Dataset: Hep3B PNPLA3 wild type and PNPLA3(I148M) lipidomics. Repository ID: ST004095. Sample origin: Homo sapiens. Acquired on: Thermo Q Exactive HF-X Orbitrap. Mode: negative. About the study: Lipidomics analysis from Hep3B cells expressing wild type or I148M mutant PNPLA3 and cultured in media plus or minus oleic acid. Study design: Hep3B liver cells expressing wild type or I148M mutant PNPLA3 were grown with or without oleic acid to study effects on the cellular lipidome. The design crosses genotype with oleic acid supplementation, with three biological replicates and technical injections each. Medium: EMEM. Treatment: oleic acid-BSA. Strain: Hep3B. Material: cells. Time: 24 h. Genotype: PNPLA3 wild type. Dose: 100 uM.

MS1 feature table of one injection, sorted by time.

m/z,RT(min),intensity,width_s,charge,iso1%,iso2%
1192.7947,15.65,1.7e5,6,1,52,-
699.4966,15.65,5.5e4,35,-,-,-
362.8757,15.65,4.5e4,6,-,-,-
1016.7255,15.66,3.9e5,6,1,70,23
769.6233,15.66,3.2e5,7,1,62,-
1154.7789,15.66,1.5e5,6,-,-,-
894.6525,15.66,5.4e4,6,-,-,-
810.6015,15.68,8.3e4,9,-,-,-
690.9512,15.68,7.5e4,7,-,-,-
738.5853,15.68,5.0e4,4,-,-,-
776.6406,15.69,2.1e5,5,-,-,-
690.2732,15.69,1.3e5,4,-,-,-
214.4187,15.69,1.3e5,12,-,-,-
611.5622,15.69,8.2e4,7,-,-,-
1027.8664,15.71,3.8e5,34,-,-,-
693.6518,15.71,3.6e5,9,-,-,-
808.6671,15.71,3.3e5,6,1,50,-
696.6145,15.71,3.0e5,4,1,57,-
1095.8543,15.71,2.9e5,13,-,-,-
861.6874,15.71,2.9e5,15,-,-,-
764.6029,15.71,2.7e5,5,1,41,-
777.6357,15.71,2.5e5,46,-,-,-
214.3929,15.71,2.3e5,14,-,-,-
701.5846,15.71,2.1e5,24,-,-,-
792.6131,15.71,2.0e5,18,-,-,-
1129.6246,15.71,1.5e5,18,-,-,-
1056.6251,15.71,1.4e5,13,-,-,-
1029.8726,15.71,1.3e5,18,-,-,-
990.6441,15.71,1.3e5,5,-,-,-
721.5807,15.71,1.2e5,9,-,-,-
1007.8989,15.71,1.1e5,9,1,87,-
302.8315,15.71,1.1e5,9,-,-,-
1504.2827,15.71,1.1e5,4,-,-,-
1806.3241,15.71,1.0e5,9,-,-,-
556.5014,15.71,1.0e5,5,-,-,-
695.9223,15.71,8.7e4,4,-,-,-
727.5999,15.71,8.0e4,12,-,-,-
685.3461,15.71,7.4e4,4,-,-,-
760.5137,15.71,6.8e4,13,-,-,-
579.5722,15.71,6.6e4,7,-,-,-
